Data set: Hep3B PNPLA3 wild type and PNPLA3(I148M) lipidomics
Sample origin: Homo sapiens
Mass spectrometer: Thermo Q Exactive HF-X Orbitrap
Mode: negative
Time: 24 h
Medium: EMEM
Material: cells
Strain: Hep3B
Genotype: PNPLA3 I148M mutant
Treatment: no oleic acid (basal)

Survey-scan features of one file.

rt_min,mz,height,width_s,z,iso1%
23.13,1044.857,3.8e4,44,-,-
23.15,265.148,4.7e4,15,-,-
23.16,582.531,6.1e4,175,-,-
23.17,249.029,4.5e4,13,-,-
23.21,744.599,9.8e4,172,-,-
23.22,764.608,3.7e4,35,-,-
23.25,795.588,4.7e4,23,1,56
23.25,779.749,3.8e4,6,-,-
23.27,213.911,5.8e4,25,-,-
23.29,277.145,5.0e4,45,-,-
23.30,609.558,1.5e5,194,-,-
23.30,537.901,3.6e4,13,-,-
23.30,774.644,3.5e4,64,-,-
23.31,731.622,2.8e5,181,-,-
23.31,485.420,1.1e5,187,-,-
23.31,249.033,6.4e4,36,-,-
23.31,541.464,5.8e4,91,-,-
23.31,625.577,4.6e4,12,-,-
23.31,560.443,3.9e4,27,-,-
23.31,203.929,3.6e4,13,-,-
23.33,713.620,1.9e5,156,-,-
23.33,454.435,9.9e4,161,-,-
23.33,248.888,6.7e4,12,-,-
23.33,742.923,5.4e4,26,-,-
23.33,471.387,5.1e4,26,-,-
23.33,296.893,4.9e4,7,-,-
23.33,608.607,4.1e4,83,-,-
23.35,439.416,2.6e5,200,-,-
23.35,610.562,7.8e4,49,-,-
23.35,348.954,6.1e4,18,-,-
23.35,484.445,4.3e4,124,-,-
23.35,499.418,3.9e4,44,-,-
23.35,645.150,3.5e4,5,-,-
23.36,248.973,3.3e5,133,-,-
23.36,425.400,2.2e5,201,-,-
23.36,702.587,1.7e5,194,-,-
23.36,1011.871,1.1e5,148,-,-
23.36,248.945,9.9e4,20,-,-
23.36,248.948,7.1e4,9,-,-
23.36,383.353,6.4e4,79,-,-
23.36,204.970,6.0e4,14,-,-
23.36,567.537,4.8e4,27,-,-
23.36,250.109,4.7e4,18,-,-
23.36,242.995,3.8e4,22,-,-
23.37,248.885,5.0e4,7,-,-
23.39,469.426,4.4e4,23,-,-
23.40,1044.857,3.8e4,98,-,-
23.40,593.444,3.7e4,6,-,-
23.42,714.624,1.0e5,180,-,-
23.42,462.323,6.8e4,155,-,-
23.49,710.650,1.4e5,188,-,-
23.51,657.474,9.0e4,98,-,-
23.51,599.508,4.5e4,109,-,-
23.52,214.468,6.3e4,5,-,-
23.54,677.544,5.3e4,98,-,-
23.60,248.945,6.2e4,12,-,-
23.62,795.634,5.3e4,14,-,-
23.63,525.471,4.8e4,141,-,-
23.63,682.619,3.6e4,10,-,-
23.65,1007.897,5.2e4,152,-,-
23.67,720.590,6.9e4,150,-,-
23.67,471.404,6.5e4,143,1,36
23.67,685.588,6.0e4,154,-,-
23.69,248.948,3.8e4,10,-,-
23.69,718.575,3.6e4,15,-,-
23.71,825.632,3.9e4,53,-,-
23.71,823.624,3.6e4,21,-,-
23.72,747.617,3.4e5,194,-,-
23.72,764.608,4.5e4,37,-,-
23.74,1028.869,2.3e5,196,-,-
23.74,1017.837,6.1e4,41,-,-
23.74,812.585,5.5e4,60,-,-
23.74,1141.843,3.9e4,17,-,-
23.74,235.931,3.7e4,13,-,-
23.75,761.604,5.8e4,31,-,-
23.77,513.433,6.2e4,11,-,-
23.77,800.612,3.8e4,23,-,-
23.78,543.444,3.5e4,62,-,-
23.80,1097.859,4.3e4,14,-,-
23.80,1018.840,3.7e4,123,-,-
23.84,841.628,5.4e4,15,-,-
23.87,315.254,4.7e4,125,-,-
23.89,769.570,1.3e5,99,-,-
23.90,659.454,3.8e4,113,-,-
23.95,726.645,3.3e5,194,1,26
23.95,709.646,2.7e5,194,-,-
23.95,542.486,4.7e4,48,-,-
23.96,500.439,1.2e5,157,-,-
23.98,639.594,1.4e5,186,-,-
23.98,732.625,5.7e4,96,-,-
23.98,599.508,3.6e4,15,-,-
23.99,583.531,2.7e5,186,-,-
23.99,649.512,6.3e4,99,-,-
23.99,369.338,5.7e4,6,-,-
24.01,701.584,3.5e5,181,-,-
24.01,743.595,2.2e5,152,-,-
24.01,612.565,1.1e5,150,-,-
24.01,248.948,4.7e4,8,-,-
24.01,300.920,3.8e4,75,-,-
24.02,556.502,1.7e5,156,-,-
24.02,513.452,1.2e5,157,-,-
24.02,695.655,7.8e4,141,1,55
24.02,248.945,7.3e4,49,-,-
24.02,249.031,5.5e4,30,-,-
24.02,717.611,4.4e4,25,-,-
24.02,493.463,3.9e4,18,-,-
24.04,457.388,8.7e4,129,-,-
24.04,681.616,6.6e4,16,-,-
24.04,242.994,5.3e4,17,-,-
24.04,615.503,4.0e4,128,-,-
24.04,705.714,3.6e4,6,-,-
24.07,529.472,4.6e4,51,-,-
24.07,723.627,4.1e4,93,1,61
24.07,751.717,4.0e4,66,-,-
24.07,204.041,4.0e4,57,-,-
24.08,668.627,5.3e4,11,-,-
24.10,1096.856,9.7e4,40,-,-
24.10,497.439,4.5e4,102,-,-
24.10,764.608,3.5e4,13,-,-
24.10,309.171,3.5e4,15,-,-
24.14,711.654,5.7e4,7,-,-
24.14,687.485,3.8e4,10,-,-
24.24,640.595,6.5e4,158,-,-
24.25,811.582,1.1e5,100,-,-
24.25,1013.877,4.1e4,36,-,-
24.28,235.931,3.7e4,16,-,-
24.30,738.583,6.1e4,100,-,-
24.33,728.603,6.1e4,152,-,-
24.33,248.886,4.9e4,69,-,-
24.33,248.948,4.3e4,5,-,-
24.33,740.847,3.6e4,8,-,-
24.34,584.534,1.1e5,186,-,-
24.34,214.470,6.2e4,11,-,-
24.34,637.590,5.5e4,29,-,-
24.36,499.436,3.4e5,186,-,-
24.36,249.032,5.3e4,40,-,-
24.37,541.485,1.0e5,185,-,-
24.37,569.515,8.1e4,50,-,-
24.39,1029.873,1.2e5,195,-,-
24.39,455.411,9.2e4,175,1,33
24.39,1012.874,8.0e4,152,-,-
24.39,248.891,3.8e4,4,-,-
24.40,299.259,4.4e4,18,-,-
24.41,693.652,4.0e4,38,-,-
24.41,243.160,3.5e4,263,-,-
24.43,793.629,3.0e5,155,-,-
24.43,815.604,1.7e5,98,-,-
24.43,727.600,1.1e5,179,-,-
24.43,781.608,7.2e4,13,-,-
24.45,555.499,3.4e5,186,-,-
24.45,597.546,4.7e4,34,-,-
24.45,743.633,4.6e4,137,-,-
24.45,831.647,3.7e4,7,-,-
24.49,799.610,1.3e5,98,1,30
24.49,703.590,5.8e4,54,-,-
24.49,713.538,4.8e4,103,-,-
24.49,231.985,3.7e4,14,-,-
24.55,530.310,4.2e4,54,-,-
24.56,556.881,3.6e4,9,-,-
24.58,794.633,1.5e5,154,-,-
24.58,1141.843,5.2e4,42,-,-
24.59,735.582,3.0e5,186,-,-
24.62,737.580,1.3e5,156,-,-
24.62,214.467,6.9e4,42,-,-
24.62,823.623,3.8e4,39,-,-
24.64,770.574,7.3e4,103,-,-
24.65,764.608,4.6e4,39,-,-
24.65,741.569,3.5e4,97,-,-
24.67,212.910,3.7e5,235,-,-
24.68,227.982,5.4e4,36,-,-
24.71,678.547,3.7e4,18,-,-
24.73,1027.866,3.2e5,227,-,-
24.74,816.607,5.3e4,81,-,-
24.74,771.577,3.9e4,27,-,-
24.74,249.029,3.7e4,10,-,-
24.76,514.454,4.6e4,94,-,-
24.77,840.621,6.5e4,37,-,-
24.79,795.588,5.4e4,43,-,-
24.79,1018.840,3.8e4,15,-,-
24.79,774.644,3.7e4,68,-,-
24.79,1097.859,3.6e4,58,-,-
24.80,723.686,5.7e4,25,-,-
24.80,815.563,4.5e4,25,-,-
24.82,716.616,5.9e4,23,-,-
24.82,782.611,3.6e4,38,-,-
24.83,611.563,1.9e5,186,-,-
24.83,1008.901,3.7e4,151,-,-
24.86,825.632,4.2e4,40,-,-
24.89,1079.858,4.9e4,40,-,-
24.89,658.477,3.6e4,10,-,-
24.90,777.634,1.3e5,98,1,52
24.90,685.506,6.9e4,42,-,-
24.90,329.233,5.2e4,19,-,-
24.92,762.601,2.6e5,155,-,-
24.92,736.585,1.7e5,157,-,-
24.92,742.632,6.3e4,56,-,-
24.93,1095.853,1.3e5,98,-,-
24.93,748.619,8.5e4,150,-,-
24.93,751.717,3.5e4,11,-,-
24.95,839.619,9.1e4,100,-,-
24.95,248.890,4.4e4,33,-,-
24.95,215.128,4.0e4,8,-,-
24.95,687.485,3.8e4,25,-,-
24.96,721.586,5.4e4,37,-,-
24.98,859.588,3.5e5,99,1,65
24.98,763.604,1.4e5,98,-,-
24.98,719.587,1.4e5,150,-,-
24.98,629.443,5.8e4,28,-,-
24.99,843.593,2.5e5,59,1,55
25.01,572.924,7.6e4,5,-,-
25.02,236.930,3.1e5,6,-,-
25.02,204.940,2.6e5,7,-,-
25.02,234.929,2.2e5,5,-,-
25.02,230.931,1.9e5,5,-,-
25.02,238.932,1.9e5,9,-,-
25.02,202.939,1.8e5,6,-,-
25.02,792.861,1.1e5,4,-,-
25.02,203.940,1.1e5,5,-,-
25.02,206.942,1.1e5,6,-,-
25.02,435.894,8.0e4,10,-,-
25.02,860.847,7.6e4,5,-,-
25.02,928.836,5.3e4,4,-,-
25.02,503.882,3.6e4,12,-,-
25.04,656.885,3.3e5,4,1,10
25.04,468.896,3.2e5,5,-,-
25.04,536.884,2.9e5,5,-,-
25.04,604.872,2.2e5,5,-,-
25.04,724.873,2.1e5,4,-,-
25.04,582.880,1.9e5,5,1,10
25.04,672.859,1.4e5,5,-,-
25.04,566.903,1.4e5,5,1,27
25.04,650.867,1.3e5,5,-,-
25.04,740.847,1.2e5,5,-,-
25.04,634.891,9.4e4,5,-,-
25.04,718.855,7.5e4,5,-,-
25.04,808.834,6.5e4,5,-,-
25.04,552.858,5.2e4,4,-,-
25.04,786.843,5.2e4,5,-,-
25.04,386.940,4.0e4,4,-,-
25.04,475.886,4.0e4,5,-,-
25.04,439.888,4.0e4,7,-,-
25.04,770.866,4.0e4,4,-,-
25.04,688.833,4.0e4,4,-,-
25.04,854.829,3.9e4,4,-,-
25.05,446.905,3.2e5,5,-,-
25.05,430.928,2.6e5,5,1,22
25.05,514.893,2.1e5,5,1,15
25.05,498.916,1.5e5,5,1,27
25.05,394.892,9.3e4,5,-,-
25.05,462.880,7.5e4,5,-,-
25.05,328.903,7.3e4,6,-,-
25.05,530.867,7.0e4,5,-,-
25.05,396.891,6.9e4,5,-,-
25.05,598.854,5.8e4,5,-,-
25.05,702.880,5.7e4,5,-,-
25.05,348.896,5.6e4,4,-,-
25.05,404.930,5.4e4,4,-,-
25.05,666.842,5.2e4,5,-,-
25.05,620.846,5.1e4,3,-,-
25.05,560.885,5.0e4,5,-,-
25.05,506.981,4.7e4,5,-,-
25.05,254.917,4.6e4,4,-,-
25.05,508.876,4.6e4,12,-,-
25.05,472.916,4.6e4,5,-,-
25.05,624.868,4.6e4,8,-,-
25.05,268.954,4.2e4,5,-,-
25.05,734.830,3.9e4,5,-,-
25.05,628.873,3.9e4,5,-,-
25.05,556.880,3.8e4,11,-,-
25.05,576.863,3.6e4,11,-,-
25.07,424.911,8.3e4,6,1,19
25.07,336.942,8.2e4,5,-,-
25.07,492.898,7.7e4,5,-,-
25.07,326.905,6.5e4,5,-,-
25.07,408.934,4.5e4,4,-,-
25.07,340.946,4.4e4,5,-,-
25.07,258.917,3.8e4,6,-,-
25.07,214.471,3.7e4,11,-,-
25.08,288.936,2.9e5,10,1,16
25.08,272.959,1.2e5,5,-,-
25.08,356.924,1.0e5,6,1,20
25.08,362.876,9.7e4,7,1,25
25.08,260.916,8.2e4,6,-,-
25.08,262.912,4.0e4,6,-,-
25.10,232.931,3.6e5,4,1,16
25.10,303.913,3.3e5,4,-,-
25.10,367.906,2.7e5,10,-,-
25.10,317.965,2.4e5,3,-,-
25.10,226.978,2.0e5,4,-,-
25.10,390.870,2.0e5,4,1,28
25.10,229.937,2.0e5,4,-,-
25.10,288.140,1.3e5,10,1,14
25.10,207.931,1.2e5,4,-,-
25.10,361.890,1.0e5,4,-,-
25.10,247.983,9.4e4,5,-,-
25.10,371.901,9.2e4,8,-,-
25.10,245.983,7.2e4,10,-,-
25.10,285.909,7.1e4,5,-,-
25.10,203.928,7.0e4,5,-,-
25.10,260.036,6.3e4,4,-,-
25.10,365.884,6.3e4,3,-,-
25.10,257.919,6.0e4,6,-,-
25.10,235.085,5.9e4,15,-,-
25.10,209.926,5.6e4,6,-,-
25.10,274.088,5.6e4,10,-,-
25.10,229.915,4.5e4,4,-,-
25.10,429.877,4.1e4,4,-,-
25.10,306.909,3.6e4,10,-,-
25.13,804.576,5.3e4,7,1,57
25.15,440.889,5.9e4,25,-,-
25.16,372.901,1.1e5,17,-,-
25.18,203.060,2.0e5,19,-,-
25.18,256.955,5.4e4,26,-,-
25.18,256.874,5.4e4,9,-,-
25.18,502.859,5.0e4,19,-,-
25.18,258.872,3.9e4,8,-,-
25.18,308.907,3.7e4,15,-,-
25.20,232.764,2.3e5,7,-,-
25.20,230.766,1.2e5,11,-,-
25.20,434.872,7.2e4,16,-,-
25.20,217.112,6.4e4,18,1,14
25.21,234.761,1.4e5,10,-,-
25.21,214.879,9.9e4,8,-,-
25.21,322.887,8.2e4,14,-,-
25.21,212.895,6.0e4,11,-,-
25.21,236.759,5.8e4,8,-,-
25.21,230.956,4.8e4,21,-,-
25.23,570.847,4.6e4,22,-,-
25.23,242.498,4.0e4,72,-,-
25.30,242.994,7.8e4,71,-,-
